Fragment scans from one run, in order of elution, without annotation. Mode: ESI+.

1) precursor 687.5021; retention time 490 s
685.487 (1000); 687.501 (719)

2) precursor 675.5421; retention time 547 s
255.232 (1000); 227.201 (975); 311.295 (356); 171.138 (343); 283.264 (170); 256.237 (145); 228.203 (138); 199.168 (126); 312.299 (59)

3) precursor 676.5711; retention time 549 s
227.201 (1000); 255.232 (899); 676.572 (637); 199.169 (181); 228.202 (152); 256.235 (149); 171.138 (139); 283.261 (120); 311.291 (115); 309.279 (46)

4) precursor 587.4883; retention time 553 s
255.232 (1000); 227.200 (835); 283.262 (204); 199.167 (171); 362.190 (154); 256.237 (130); 530.376 (106); 418.250 (105); 228.203 (104); 474.319 (78); 363.193 (71); 306.123 (67); 250.062 (54); 311.294 (50); 171.141 (46); 419.255 (44); 284.267 (44); 81.069 (42)

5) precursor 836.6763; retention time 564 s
836.681 (1000); 283.263 (559); 227.201 (542); 255.231 (328); 199.169 (177); 311.294 (141); 284.266 (115); 228.206 (56); 256.234 (53); 200.172 (30); 312.294 (30)

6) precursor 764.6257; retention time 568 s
283.263 (1000); 227.200 (974); 764.627 (654); 255.232 (555); 284.267 (176); 228.204 (129); 256.235 (101)

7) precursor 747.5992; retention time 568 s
227.201 (1000); 283.264 (898); 255.232 (497); 284.267 (154); 228.204 (124); 256.235 (97); 311.294 (61); 199.171 (41)

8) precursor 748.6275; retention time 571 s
748.628 (1000); 283.263 (221); 227.200 (206); 255.232 (130); 228.203 (57); 284.264 (52); 256.238 (42); 311.294 (27); 285.280 (9)

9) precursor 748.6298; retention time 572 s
748.631 (1000); 227.200 (223); 283.263 (164); 255.232 (109); 309.278 (50); 228.204 (37); 284.268 (25); 746.612 (23); 311.291 (21); 256.238 (19); 199.168 (18); 310.282 (17); 469.308 (10); 95.083 (10)

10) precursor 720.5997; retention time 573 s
227.201 (1000); 283.263 (752); 720.598 (458); 255.232 (437); 199.169 (216); 311.295 (165); 228.206 (153); 284.264 (98); 256.234 (57)

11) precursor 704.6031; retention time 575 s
704.602 (1000); 283.263 (316); 227.202 (259); 255.231 (235); 228.205 (52); 256.236 (48); 462.304 (42); 284.275 (40); 701.488 (34); 199.169 (31); 311.294 (30); 309.286 (26); 702.641 (20); 166.122 (18); 278.208 (17); 185.129 (16); 684.620 (16); 283.990 (16); 684.577 (15); 82.070 (15); 639.503 (15); 687.515 (15)

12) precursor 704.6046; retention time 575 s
704.606 (1000); 227.201 (312); 255.232 (179); 283.266 (172); 284.266 (60); 309.269 (51); 256.227 (26); 701.511 (24); 462.299 (23); 701.454 (23); 166.155 (20); 228.206 (19); 702.590 (18); 458.331 (18); 592.422 (17); 165.163 (17); 145.084 (16); 139.154 (14); 149.128 (14); 267.272 (14); 308.234 (14); 90.062 (14)

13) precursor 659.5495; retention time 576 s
283.264 (1000); 227.202 (697); 255.233 (326); 228.205 (137); 284.266 (116); 256.235 (45)

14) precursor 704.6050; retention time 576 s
227.202 (1000); 704.606 (979); 309.277 (529); 283.265 (239); 255.232 (216); 310.279 (140); 702.580 (104); 228.205 (101); 311.297 (95); 701.485 (67); 476.846 (47); 507.366 (46); 702.432 (46); 273.145 (46); 284.270 (45); 335.303 (45); 425.284 (45); 701.399 (45); 147.085 (43); 426.296 (42); 446.352 (41)

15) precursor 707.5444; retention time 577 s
707.544 (1000); 704.605 (30); 227.200 (16); 705.611 (15); 283.266 (10); 228.203 (9); 255.233 (7); 704.494 (6)

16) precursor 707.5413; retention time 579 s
707.543 (1000); 705.606 (106); 227.201 (87); 704.505 (83); 704.594 (80); 705.505 (64); 703.506 (53); 283.268 (52); 276.157 (50); 93.074 (45); 133.099 (43); 365.320 (40); 199.169 (36); 277.209 (36); 124.089 (34); 255.238 (34); 312.241 (33); 686.621 (33); 376.937 (32); 347.326 (26); 284.275 (25); 704.063 (25)

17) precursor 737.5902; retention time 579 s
737.589 (1000); 735.449 (91); 215.126 (61); 283.256 (44); 202.150 (42); 135.126 (36); 309.281 (32); 734.536 (32); 269.249 (31); 555.826 (28); 326.307 (25); 689.443 (24); 233.174 (22); 735.575 (22); 606.374 (22); 629.433 (20); 733.555 (20); 719.602 (17); 216.097 (16); 639.329 (16); 553.310 (15); 565.281 (13)

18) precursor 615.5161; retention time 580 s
227.201 (1000); 283.264 (692); 255.231 (404); 284.266 (138); 228.204 (108); 199.172 (64); 256.228 (45); 285.267 (43); 311.297 (43)

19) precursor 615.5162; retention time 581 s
227.202 (1000); 283.264 (780); 255.235 (497); 228.204 (229); 199.167 (134); 613.339 (112); 284.265 (108); 81.072 (91); 154.991 (84); 208.980 (84); 256.235 (84); 85.104 (78); 116.056 (76); 289.289 (73); 613.481 (69); 218.997 (65); 309.276 (65); 311.287 (65); 264.267 (63); 423.151 (60); 612.549 (54); 109.099 (52)

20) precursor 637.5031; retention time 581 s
637.501 (1000); 584.498 (37); 263.199 (34); 635.390 (32); 227.204 (28); 293.285 (28); 159.111 (27); 215.178 (23); 228.202 (22); 515.327 (22); 549.427 (22); 618.617 (21); 250.254 (20); 283.265 (18); 454.181 (18); 576.363 (17); 331.311 (16); 309.957 (10)

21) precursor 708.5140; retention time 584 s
663.452 (1000); 495.262 (443); 439.205 (345); 664.462 (254); 607.396 (177); 496.267 (157); 608.390 (131); 327.081 (118); 383.144 (118); 552.336 (117); 708.524 (103); 251.047 (91); 705.509 (91); 497.253 (83); 665.457 (82); 440.154 (71); 609.400 (65); 212.765 (63); 383.306 (63); 118.078 (62); 328.076 (55); 212.978 (54)

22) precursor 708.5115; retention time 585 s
663.454 (1000); 495.267 (705); 664.461 (528); 327.077 (407); 439.205 (287); 551.326 (256); 496.265 (231); 665.451 (164); 440.209 (153); 607.375 (138); 383.136 (136); 165.090 (128); 708.503 (107); 691.458 (105); 608.398 (101); 609.415 (90); 666.475 (90); 446.838 (86); 558.502 (82); 250.923 (78); 607.331 (78); 271.236 (71)

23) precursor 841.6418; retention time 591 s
841.639 (1000); 838.694 (86); 837.680 (79); 839.662 (60); 255.231 (29); 256.235 (25); 283.260 (20); 585.399 (10); 284.272 (10); 227.196 (9); 839.832 (7); 838.415 (6); 175.128 (6); 254.765 (6); 312.300 (6); 586.430 (5); 285.264 (5)

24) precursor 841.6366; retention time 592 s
841.637 (1000); 837.681 (53); 838.686 (51); 839.670 (19); 283.263 (17); 255.230 (14); 256.233 (12); 284.269 (10); 227.201 (9)

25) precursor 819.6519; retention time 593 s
283.261 (1000); 255.230 (831); 227.200 (792); 311.292 (667); 256.235 (263); 312.298 (203); 284.264 (101); 228.204 (55)

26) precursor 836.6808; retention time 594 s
836.681 (1000); 227.201 (864); 311.294 (857); 255.231 (808); 283.263 (711); 312.297 (178); 256.234 (160); 284.267 (132); 228.205 (97); 285.273 (46); 313.300 (39); 123.117 (38)

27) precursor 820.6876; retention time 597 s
820.687 (1000); 311.293 (323); 255.233 (233); 227.201 (214); 283.264 (154); 312.300 (96); 256.237 (85); 309.274 (45); 818.677 (38); 228.202 (34); 284.264 (20); 817.560 (17); 173.092 (14)

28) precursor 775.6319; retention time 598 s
311.294 (1000); 227.201 (907); 283.263 (811); 255.231 (807); 312.297 (231); 228.204 (203); 256.235 (170); 284.267 (167)

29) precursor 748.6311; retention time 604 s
283.263 (1000); 255.232 (970); 748.633 (596); 311.294 (470); 227.201 (454); 284.266 (180); 256.235 (178); 228.206 (102); 312.297 (85); 745.594 (82); 746.604 (56)

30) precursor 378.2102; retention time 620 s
355.192 (1000); 335.167 (551); 356.201 (372); 353.174 (293); 336.174 (272); 165.000 (197); 337.185 (175); 334.806 (164); 333.152 (151); 165.037 (149); 134.990 (142); 258.890 (133); 163.021 (131); 142.978 (120); 354.198 (112); 213.029 (110); 241.058 (110); 348.855 (107); 292.072 (105); 338.185 (105); 332.865 (101); 88.962 (98)

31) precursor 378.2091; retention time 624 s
355.194 (1000); 335.168 (485); 356.199 (279); 353.179 (129); 336.805 (100); 336.167 (99); 226.894 (91); 332.870 (69); 337.181 (68); 333.155 (65); 357.187 (57); 354.196 (53); 140.999 (43)

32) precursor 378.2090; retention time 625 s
355.193 (1000); 335.168 (649); 356.196 (226); 353.182 (211); 337.182 (164); 354.184 (143); 357.196 (117); 333.151 (115); 164.998 (102); 166.979 (99); 332.866 (97); 236.876 (82); 189.040 (78); 269.085 (78); 242.062 (70); 190.869 (69); 159.007 (67); 283.097 (65); 351.158 (64); 331.143 (63); 336.167 (63); 187.003 (62)

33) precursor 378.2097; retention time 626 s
355.193 (1000); 335.167 (411); 356.195 (254); 337.182 (162); 353.180 (143); 336.169 (81); 333.164 (79); 375.220 (65); 354.814 (44); 172.985 (41)

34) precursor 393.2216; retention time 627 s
347.188 (1000); 329.181 (688); 365.196 (340); 348.197 (231); 345.200 (224); 325.142 (222); 327.162 (202); 149.024 (184); 311.166 (169); 257.084 (151); 335.169 (140); 366.213 (138); 167.032 (129); 330.181 (124); 348.875 (122); 183.045 (120); 307.132 (120); 363.208 (107); 165.035 (105); 256.885 (102); 155.013 (95); 146.986 (89)

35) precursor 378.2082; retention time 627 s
355.193 (1000); 335.166 (404); 356.197 (282); 336.176 (209); 337.179 (200); 353.183 (169); 281.095 (86); 151.020 (83); 354.188 (67); 138.984 (66); 351.160 (62); 278.838 (59); 314.849 (59); 169.033 (57); 212.061 (55); 257.083 (55); 201.031 (52); 354.819 (51); 164.999 (50); 211.984 (50); 159.015 (48); 297.121 (47)

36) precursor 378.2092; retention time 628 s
355.193 (1000); 335.167 (554); 356.197 (305); 353.194 (213); 337.183 (125); 336.171 (110); 354.813 (107); 338.187 (95); 333.158 (74); 314.855 (69); 283.113 (54); 326.818 (54); 375.217 (54); 351.174 (53); 243.072 (44); 135.996 (44); 155.014 (43); 334.169 (43); 336.803 (42)

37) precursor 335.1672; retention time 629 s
335.168 (1000); 333.155 (301); 165.000 (275); 226.903 (272); 179.051 (236); 282.878 (230); 314.855 (201); 176.988 (188); 289.871 (184); 312.824 (184); 240.044 (178); 281.100 (178); 287.880 (175); 286.872 (172); 292.984 (165); 166.006 (162); 227.041 (159); 186.934 (155); 309.875 (155); 332.151 (155); 252.902 (149); 141.970 (146)

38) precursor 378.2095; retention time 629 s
355.193 (1000); 335.165 (510); 356.194 (215); 353.181 (212); 337.178 (164); 336.170 (87); 336.806 (74); 333.168 (65); 357.204 (58); 168.993 (54); 351.181 (52); 165.000 (50); 354.178 (48); 283.104 (44); 138.985 (44); 140.998 (41)

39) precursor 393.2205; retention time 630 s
347.186 (1000); 365.200 (383); 327.166 (304); 329.178 (265); 149.019 (140); 330.195 (138); 311.163 (133); 146.988 (130); 348.193 (125); 366.202 (121); 345.189 (111); 190.874 (108); 254.886 (106); 192.992 (101); 168.028 (96); 162.853 (94); 367.828 (94); 369.342 (94); 175.017 (92); 349.186 (91); 360.820 (91); 325.813 (89)

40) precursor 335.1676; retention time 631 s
335.165 (1000); 333.151 (692); 283.100 (260); 329.830 (252); 198.906 (224); 226.892 (208); 283.885 (208); 276.873 (197); 166.007 (183); 189.037 (180); 208.893 (175); 219.874 (175); 330.873 (172); 255.888 (166); 289.872 (166); 81.071 (163); 270.045 (163); 126.982 (152); 288.868 (139); 213.886 (136); 171.005 (133); 306.362 (130)

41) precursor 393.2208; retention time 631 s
347.188 (1000); 348.194 (382); 329.178 (376); 327.164 (321); 149.022 (297); 311.168 (196); 365.191 (176); 370.206 (174); 330.190 (100); 366.209 (95); 164.999 (91); 151.021 (87); 349.190 (86); 331.184 (84); 126.981 (82); 179.052 (82); 333.166 (82); 347.142 (82); 335.839 (76); 331.838 (75); 371.185 (73); 325.145 (72)

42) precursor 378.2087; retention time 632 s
355.193 (1000); 335.166 (480); 356.196 (218); 336.171 (136); 337.183 (121); 353.182 (107); 333.151 (89); 351.165 (61); 338.182 (59); 354.179 (59); 357.200 (47); 138.985 (45); 314.855 (42); 189.035 (42)

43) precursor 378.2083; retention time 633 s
355.193 (1000); 335.169 (436); 356.195 (193); 337.180 (173); 353.181 (143); 336.176 (80); 338.188 (54); 333.149 (52); 153.001 (51); 151.019 (50); 375.221 (46); 378.213 (41)

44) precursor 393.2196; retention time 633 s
347.188 (1000); 329.180 (775); 327.166 (420); 365.201 (334); 307.138 (297); 325.143 (295); 149.024 (227); 393.215 (216); 238.869 (200); 348.886 (183); 348.187 (181); 298.132 (172); 366.197 (146); 148.985 (144); 160.977 (144); 173.023 (130); 198.897 (125); 212.055 (125); 226.894 (121); 155.014 (116); 370.299 (116); 256.875 (109)

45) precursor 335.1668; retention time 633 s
335.167 (1000); 333.150 (500); 226.891 (298); 271.099 (220); 208.880 (159); 282.887 (153); 258.094 (142); 115.990 (140); 158.002 (140); 141.000 (129); 248.860 (126); 256.039 (124); 300.876 (118); 126.982 (116); 179.043 (116); 238.895 (116); 280.112 (116); 134.996 (108); 192.990 (108); 331.225 (108); 132.993 (105); 150.957 (105)

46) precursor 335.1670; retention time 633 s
335.165 (1000); 333.154 (456); 253.887 (115); 332.140 (83); 166.005 (80); 138.984 (79); 329.827 (77); 226.888 (75); 187.911 (69); 208.887 (69); 173.995 (66); 333.283 (62); 165.002 (59); 267.079 (59); 134.989 (58); 248.851 (58); 190.989 (57); 286.884 (54); 331.988 (54); 98.969 (53); 283.889 (53); 264.866 (52)

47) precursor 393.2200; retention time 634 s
347.187 (1000); 329.176 (377); 365.197 (307); 327.167 (287); 325.145 (211); 309.144 (184); 307.138 (175); 366.204 (160); 179.046 (154); 149.021 (151); 285.110 (134); 348.189 (125); 347.154 (118); 192.883 (97); 330.188 (97); 350.819 (97); 140.999 (96); 157.034 (92); 328.160 (92); 153.000 (88); 269.112 (88); 351.842 (88)

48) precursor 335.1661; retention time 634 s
335.167 (1000); 333.152 (445); 221.027 (98); 226.899 (98); 187.010 (89); 254.885 (85); 289.873 (85); 276.880 (81); 201.023 (78); 227.206 (77); 326.810 (77); 133.098 (76); 179.010 (72); 253.883 (65); 156.994 (60); 241.879 (59); 283.101 (58); 287.877 (58); 165.968 (55); 288.869 (55); 309.878 (55); 331.133 (55)

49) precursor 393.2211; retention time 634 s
347.189 (1000); 365.197 (615); 329.177 (455); 179.052 (135); 345.189 (130); 348.197 (129); 327.159 (116); 325.142 (109); 309.154 (101); 196.993 (98); 171.051 (95); 367.823 (92); 168.988 (85); 347.839 (85); 323.126 (84); 330.191 (81); 371.180 (78); 200.173 (75); 348.882 (73); 112.969 (70); 167.055 (68); 334.157 (65)

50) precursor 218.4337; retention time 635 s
131.974 (1000); 154.995 (729); 176.983 (557); 173.985 (543); 195.027 (543); 164.943 (529); 113.964 (514); 194.119 (514); 116.947 (500); 159.967 (500); 90.947 (471); 152.998 (429); 146.960 (386); 165.978 (357); 85.099 (329); 178.996 (257)

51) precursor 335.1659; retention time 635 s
335.166 (1000); 333.151 (643); 151.987 (312); 144.996 (286); 227.198 (250); 256.074 (240); 187.010 (214); 198.900 (208); 286.872 (192); 314.848 (188); 155.982 (185); 271.867 (175); 173.876 (166); 288.832 (156); 179.987 (153); 219.007 (149); 201.015 (143); 145.995 (140); 230.019 (140); 332.140 (140); 283.896 (136); 138.985 (133)

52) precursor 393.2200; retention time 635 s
347.190 (1000); 329.180 (637); 365.200 (254); 328.160 (209); 348.186 (202); 165.039 (178); 366.210 (164); 327.158 (154); 345.196 (131); 114.983 (119); 151.987 (114); 348.873 (106); 131.986 (95); 297.111 (95); 116.964 (86); 183.920 (85); 219.881 (85); 281.118 (85); 367.197 (85); 371.201 (85); 227.052 (81); 325.145 (81)

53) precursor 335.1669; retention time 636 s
335.166 (1000); 164.995 (263); 168.996 (229); 226.889 (226); 138.985 (223); 286.879 (197); 288.873 (183); 140.996 (180); 255.065 (177); 227.202 (166); 266.860 (166); 310.940 (160); 310.870 (157); 333.148 (140); 149.009 (137); 184.984 (134); 177.872 (126); 321.866 (126); 281.095 (123); 330.817 (123); 135.019 (120); 218.087 (120)

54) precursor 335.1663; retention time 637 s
335.168 (1000); 333.152 (508); 282.878 (127); 331.136 (126); 289.877 (117); 286.876 (107); 314.147 (100); 298.893 (77); 131.085 (75); 310.905 (72); 241.061 (70); 253.882 (69); 164.994 (67); 270.864 (67); 151.992 (65); 291.126 (63); 309.868 (63); 141.955 (58); 299.356 (57); 332.877 (57); 136.092 (56); 231.998 (56)

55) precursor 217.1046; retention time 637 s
217.105 (1000); 194.051 (182); 148.978 (148); 172.937 (144); 128.948 (133); 143.951 (121); 154.994 (121); 145.966 (114); 114.962 (110); 171.947 (106); 154.962 (102); 186.934 (99); 195.876 (99); 131.974 (91); 156.118 (80); 175.973 (80); 131.949 (49)

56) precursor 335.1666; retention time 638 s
335.166 (1000); 333.154 (582); 228.874 (223); 166.978 (178); 173.875 (175); 237.880 (150); 134.986 (147); 79.050 (144); 183.902 (141); 269.905 (141); 283.895 (141); 89.058 (136); 213.023 (136); 273.872 (136); 201.034 (133); 270.872 (133); 322.341 (133); 286.880 (127); 142.948 (124); 264.884 (124); 140.990 (119); 144.992 (119)

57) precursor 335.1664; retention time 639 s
335.166 (1000); 333.152 (505); 331.128 (155); 151.989 (115); 168.996 (112); 185.014 (95); 166.981 (93); 295.089 (91); 240.847 (89); 289.874 (86); 139.991 (82); 242.074 (82); 221.230 (73); 155.012 (70); 282.876 (70); 269.075 (68); 221.141 (66); 168.020 (65); 267.849 (65); 309.866 (65); 223.047 (61); 282.046 (57)

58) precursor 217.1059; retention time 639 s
217.107 (1000); 131.978 (258); 151.003 (222); 206.985 (197); 114.981 (186); 154.022 (183); 192.010 (183); 194.991 (143); 175.984 (122); 88.954 (118); 154.987 (118); 165.980 (118); 108.957 (115); 110.914 (115); 132.980 (111); 134.929 (111); 208.936 (111); 210.900 (111); 187.920 (100); 124.046 (97); 125.985 (97); 168.994 (90)

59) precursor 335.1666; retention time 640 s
335.167 (1000); 333.151 (723); 224.049 (208); 268.861 (188); 241.056 (180); 146.987 (155); 314.845 (155); 215.041 (152); 227.204 (152); 259.880 (139); 91.055 (136); 226.893 (133); 241.896 (133); 282.889 (127); 290.738 (127); 142.975 (125); 165.002 (116); 284.107 (116); 141.004 (111); 144.995 (111); 174.988 (111); 231.010 (111)

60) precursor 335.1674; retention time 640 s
335.168 (1000); 333.154 (667); 282.883 (166); 226.892 (124); 183.012 (111); 253.882 (111); 284.106 (104); 205.014 (85); 243.054 (79); 179.050 (74); 131.085 (73); 178.973 (73); 272.862 (73); 174.996 (71); 309.868 (71); 243.033 (70); 211.024 (67); 246.937 (66); 131.987 (64); 95.086 (61); 314.135 (61); 202.043 (60)

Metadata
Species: Homo sapiens
Mass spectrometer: maXis
Preparation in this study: Fecal swab heads extracted with 90% ethanol-water, sonicated, dried and resuspended; reverse-phase C18 UHPLC on Bruker Impact HD qTOF, positive ESI, data-dependent MS/MS.
Sample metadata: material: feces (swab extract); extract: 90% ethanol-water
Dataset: AMG Veg 500 09222016
Accession: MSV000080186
